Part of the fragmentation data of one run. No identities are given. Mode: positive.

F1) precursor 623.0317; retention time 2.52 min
m_z 623.0323, I 100; m_z 540.0041, I 82; m_z 477.9853, I 32; m_z 558.0151, I 25; m_z 475.9892, I 16; m_z 393.9642, I 14; m_z 455.9820, I 12; m_z 415.9656, I 10
m_z 331.9458, I 9; m_z 541.0092, I 9; m_z 413.9707, I 9; m_z 351.9507, I 8; m_z 289.9315, I 5; m_z 457.9777, I 5; m_z 353.9467, I 4; m_z 291.9294, I 4
m_z 269.9236, I 4

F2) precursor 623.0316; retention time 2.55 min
m_z 623.0308, I 100; m_z 540.0035, I 87; m_z 477.9852, I 32; m_z 558.0150, I 24; m_z 475.9894, I 19; m_z 393.9627, I 18; m_z 455.9828, I 14; m_z 541.0099, I 11
m_z 331.9435, I 11; m_z 413.9698, I 11; m_z 415.9673, I 11; m_z 351.9494, I 7; m_z 457.9774, I 5; m_z 289.9310, I 5; m_z 478.9871, I 5; m_z 290.9144, I 5
m_z 291.9279, I 4; m_z 269.9216, I 4

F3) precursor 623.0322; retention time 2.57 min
m_z 623.0320, I 100; m_z 540.0038, I 81; m_z 477.9847, I 32; m_z 558.0141, I 24; m_z 455.9837, I 18; m_z 475.9897, I 17; m_z 393.9615, I 13; m_z 413.9712, I 9
m_z 541.0069, I 9; m_z 415.9653, I 8; m_z 331.9423, I 7; m_z 351.9526, I 7; m_z 395.9602, I 6; m_z 289.9308, I 5; m_z 457.9839, I 5; m_z 559.0161, I 4
m_z 291.9291, I 4

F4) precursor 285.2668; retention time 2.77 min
m_z 155.9911, I 100; m_z 108.0203, I 64; m_z 92.0237, I 51; m_z 129.9941, I 10; m_z 109.0243, I 6; m_z 156.9938, I 5; m_z 157.9863, I 5; m_z 167.0066, I 4
m_z 93.0256, I 4

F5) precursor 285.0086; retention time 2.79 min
m_z 108.0197, I 100; m_z 155.9907, I 85; m_z 92.0229, I 80; m_z 129.9938, I 10; m_z 93.0258, I 6; m_z 110.0349, I 5; m_z 109.0223, I 4; m_z 156.9944, I 4
m_z 80.0220, I 3; m_z 65.0093, I 3; m_z 157.9889, I 2

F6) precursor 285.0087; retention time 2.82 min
m_z 108.0194, I 100; m_z 92.0230, I 79; m_z 155.9907, I 66; m_z 129.9933, I 8; m_z 110.0348, I 6; m_z 109.0232, I 5; m_z 65.0094, I 5; m_z 93.0269, I 4
m_z 156.9931, I 4; m_z 80.0216, I 3; m_z 131.9911, I 2

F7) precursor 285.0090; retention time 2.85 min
m_z 155.9904, I 100; m_z 108.0194, I 64; m_z 92.0232, I 39; m_z 129.9944, I 12; m_z 120.0299, I 7; m_z 109.0203, I 7; m_z 262.9175, I 6; m_z 219.0266, I 5

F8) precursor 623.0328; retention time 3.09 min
m_z 623.0317, I 100; m_z 540.0043, I 85; m_z 477.9862, I 30; m_z 558.0152, I 29; m_z 393.9645, I 17; m_z 475.9898, I 16; m_z 455.9827, I 14; m_z 413.9737, I 13
m_z 415.9659, I 12; m_z 541.0079, I 11; m_z 331.9446, I 8; m_z 457.9783, I 7; m_z 351.9498, I 7; m_z 289.9319, I 6; m_z 269.9231, I 5; m_z 329.9478, I 5
m_z 291.9275, I 4

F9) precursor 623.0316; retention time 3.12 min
m_z 623.0325, I 100; m_z 540.0042, I 82; m_z 477.9836, I 31; m_z 558.0140, I 28; m_z 475.9895, I 17; m_z 455.9827, I 16; m_z 393.9628, I 16; m_z 541.0056, I 12
m_z 413.9716, I 11; m_z 415.9664, I 11; m_z 351.9492, I 9; m_z 331.9451, I 9; m_z 289.9323, I 6; m_z 457.9753, I 5; m_z 478.9867, I 4; m_z 287.9343, I 4

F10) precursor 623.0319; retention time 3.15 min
m_z 623.0309, I 100; m_z 540.0052, I 85; m_z 477.9851, I 35; m_z 558.0135, I 26; m_z 475.9878, I 18; m_z 393.9638, I 17; m_z 455.9829, I 15; m_z 413.9717, I 13
m_z 331.9439, I 11; m_z 415.9658, I 11; m_z 541.0072, I 9; m_z 351.9518, I 8; m_z 289.9288, I 6; m_z 457.9799, I 6; m_z 373.9579, I 5; m_z 559.0137, I 5
m_z 478.9828, I 4; m_z 353.9500, I 4

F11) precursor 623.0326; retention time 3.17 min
m_z 623.0311, I 100; m_z 540.0040, I 87; m_z 558.0150, I 33; m_z 477.9861, I 32; m_z 475.9892, I 21; m_z 393.9638, I 18; m_z 455.9822, I 17; m_z 331.9446, I 11
m_z 413.9695, I 11; m_z 415.9675, I 9; m_z 541.0029, I 9; m_z 351.9515, I 8; m_z 457.9777, I 6; m_z 395.9596, I 5; m_z 353.9479, I 5; m_z 289.9292, I 5
m_z 269.9266, I 5; m_z 287.9346, I 4

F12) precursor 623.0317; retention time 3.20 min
m_z 623.0313, I 100; m_z 540.0042, I 78; m_z 477.9848, I 32; m_z 558.0157, I 26; m_z 393.9655, I 16; m_z 475.9882, I 15; m_z 455.9811, I 15; m_z 415.9662, I 13
m_z 413.9707, I 12; m_z 541.0069, I 11; m_z 331.9441, I 8; m_z 351.9512, I 5; m_z 289.9345, I 5; m_z 457.9757, I 5; m_z 353.9438, I 4; m_z 478.9782, I 4

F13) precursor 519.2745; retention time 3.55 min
m_z 519.2761, I 100; m_z 331.1796, I 5

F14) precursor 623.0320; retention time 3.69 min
m_z 623.0325, I 100; m_z 540.0042, I 85; m_z 477.9857, I 33; m_z 558.0141, I 26; m_z 475.9887, I 19; m_z 393.9641, I 16; m_z 455.9820, I 13; m_z 413.9725, I 12
m_z 415.9650, I 11; m_z 331.9445, I 10; m_z 541.0050, I 8; m_z 351.9514, I 7; m_z 457.9834, I 6; m_z 289.9307, I 5; m_z 353.9483, I 5; m_z 290.9172, I 4
m_z 395.9586, I 4; m_z 269.9237, I 4

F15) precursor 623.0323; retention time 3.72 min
m_z 623.0306, I 100; m_z 540.0042, I 88; m_z 477.9849, I 36; m_z 558.0148, I 27; m_z 475.9883, I 18; m_z 393.9622, I 17; m_z 455.9821, I 15; m_z 415.9658, I 12
m_z 331.9433, I 11; m_z 541.0056, I 9; m_z 413.9741, I 8; m_z 351.9500, I 7; m_z 457.9808, I 6; m_z 289.9318, I 5; m_z 269.9233, I 5; m_z 291.9291, I 5
m_z 353.9464, I 5; m_z 478.9842, I 4

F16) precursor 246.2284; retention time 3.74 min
m_z 246.2281, I 100; m_z 228.2168, I 23; m_z 88.0487, I 11; m_z 106.0617, I 10; m_z 202.1983, I 5; m_z 70.0359, I 4; m_z 102.0666, I 4; m_z 229.2210, I 3
m_z 184.1908, I 2; m_z 148.9903, I 1; m_z 130.9803, I 1; m_z 244.1906, I 1; m_z 203.2055, I 1

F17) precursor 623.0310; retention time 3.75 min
m_z 623.0311, I 100; m_z 540.0040, I 70; m_z 558.0153, I 22; m_z 477.9843, I 22; m_z 393.9639, I 17; m_z 475.9885, I 15; m_z 415.9660, I 11; m_z 455.9838, I 10
m_z 413.9683, I 9; m_z 541.0094, I 9; m_z 331.9429, I 7; m_z 351.9511, I 5; m_z 289.9283, I 4; m_z 290.9161, I 4; m_z 287.9344, I 4; m_z 478.9865, I 4
m_z 457.9777, I 4

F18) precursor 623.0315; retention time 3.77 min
m_z 623.0319, I 100; m_z 540.0040, I 85; m_z 477.9853, I 28; m_z 558.0163, I 27; m_z 393.9628, I 19; m_z 475.9903, I 19; m_z 455.9820, I 17; m_z 413.9716, I 13
m_z 331.9420, I 11; m_z 541.0081, I 11; m_z 415.9648, I 10; m_z 351.9501, I 7; m_z 289.9309, I 6; m_z 353.9466, I 5; m_z 457.9798, I 5; m_z 291.9276, I 4
m_z 269.9240, I 4; m_z 125.9664, I 4

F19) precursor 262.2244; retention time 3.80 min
m_z 214.1999, I 100; m_z 262.2249, I 21; m_z 88.0489, I 18; m_z 215.2047, I 11; m_z 118.0622, I 9; m_z 244.2122, I 4; m_z 74.0312, I 3; m_z 122.0564, I 3
m_z 216.2068, I 3; m_z 130.9778, I 2

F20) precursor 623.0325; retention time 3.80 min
m_z 623.0323, I 100; m_z 540.0041, I 72; m_z 477.9861, I 27; m_z 558.0141, I 21; m_z 475.9902, I 18; m_z 455.9823, I 17; m_z 393.9643, I 11; m_z 415.9633, I 9
m_z 541.0070, I 9; m_z 413.9702, I 7; m_z 331.9456, I 7; m_z 351.9509, I 7; m_z 289.9334, I 5; m_z 457.9803, I 4; m_z 269.9235, I 4; m_z 287.9386, I 4
m_z 353.9488, I 4

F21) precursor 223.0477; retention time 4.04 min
m_z 208.9949, I 100; m_z 207.0157, I 77; m_z 190.9832, I 58; m_z 191.9849, I 17; m_z 209.9964, I 15; m_z 208.0172, I 14; m_z 73.0189, I 8; m_z 169.0139, I 8
m_z 196.9576, I 7; m_z 210.9941, I 7; m_z 192.9809, I 6; m_z 132.9901, I 5; m_z 151.0004, I 4; m_z 189.0049, I 3; m_z 176.9644, I 3; m_z 194.9761, I 2
m_z 84.9330, I 2; m_z 118.9755, I 2

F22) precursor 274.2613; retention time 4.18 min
m_z 274.2613, I 100; m_z 256.2491, I 18; m_z 106.0615, I 8; m_z 88.0484, I 6; m_z 257.2518, I 3; m_z 230.2307, I 2; m_z 102.0677, I 2; m_z 70.0363, I 2
m_z 130.9815, I 1; m_z 212.2210, I 1

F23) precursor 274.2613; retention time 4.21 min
m_z 274.2611, I 100; m_z 256.2500, I 21; m_z 106.0610, I 11; m_z 88.0487, I 10; m_z 70.0360, I 3; m_z 102.0670, I 3; m_z 230.2334, I 3; m_z 257.2505, I 2
m_z 71.0406, I 1; m_z 89.0522, I 1; m_z 212.2216, I 1; m_z 258.2585, I 1

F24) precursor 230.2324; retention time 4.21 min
m_z 230.2318, I 100; m_z 212.2187, I 25; m_z 62.0328, I 3

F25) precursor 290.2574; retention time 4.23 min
m_z 242.2328, I 100; m_z 290.2573, I 45; m_z 88.0487, I 19; m_z 243.2359, I 15; m_z 118.0627, I 6; m_z 272.2466, I 3; m_z 122.0574, I 3; m_z 74.0322, I 2

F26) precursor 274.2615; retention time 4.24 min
m_z 274.2610, I 100; m_z 256.2483, I 21; m_z 88.0493, I 11; m_z 106.0611, I 5; m_z 70.0373, I 3; m_z 257.2477, I 3; m_z 102.0646, I 2; m_z 230.1264, I 2
m_z 230.2330, I 2

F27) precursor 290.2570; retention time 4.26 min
m_z 242.2331, I 100; m_z 88.0490, I 40; m_z 290.2576, I 40; m_z 243.2384, I 21; m_z 272.2441, I 5; m_z 118.0608, I 5; m_z 74.0294, I 4; m_z 122.0586, I 3
m_z 145.0284, I 3; m_z 228.2170, I 2

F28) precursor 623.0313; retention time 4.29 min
m_z 623.0316, I 100; m_z 540.0042, I 86; m_z 477.9850, I 31; m_z 558.0149, I 26; m_z 455.9824, I 17; m_z 475.9892, I 16; m_z 393.9632, I 15; m_z 413.9696, I 12
m_z 415.9649, I 10; m_z 331.9424, I 9; m_z 541.0054, I 8; m_z 351.9528, I 7; m_z 353.9476, I 5; m_z 457.9755, I 5; m_z 289.9284, I 4; m_z 373.9581, I 4
m_z 287.9361, I 4; m_z 329.9475, I 4

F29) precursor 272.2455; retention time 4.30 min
m_z 254.2350, I 100; m_z 255.2373, I 18; m_z 86.0336, I 12; m_z 272.2474, I 9; m_z 88.0479, I 9; m_z 256.2469, I 9; m_z 230.2267, I 7; m_z 218.9308, I 6
m_z 100.0485, I 5; m_z 109.0798, I 5

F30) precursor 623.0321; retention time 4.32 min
m_z 623.0317, I 100; m_z 540.0024, I 89; m_z 477.9857, I 36; m_z 558.0167, I 27; m_z 393.9647, I 20; m_z 475.9879, I 19; m_z 455.9825, I 15; m_z 413.9705, I 14
m_z 415.9648, I 12; m_z 541.0084, I 10; m_z 331.9431, I 10; m_z 351.9500, I 7; m_z 290.9128, I 6; m_z 457.9811, I 5; m_z 395.9590, I 5; m_z 353.9475, I 5
m_z 289.9302, I 5; m_z 291.9265, I 5

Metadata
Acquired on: impact HD
Run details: run type: blank
Project: Mount Pisgah Mushrooms 2019 Samples
Accession: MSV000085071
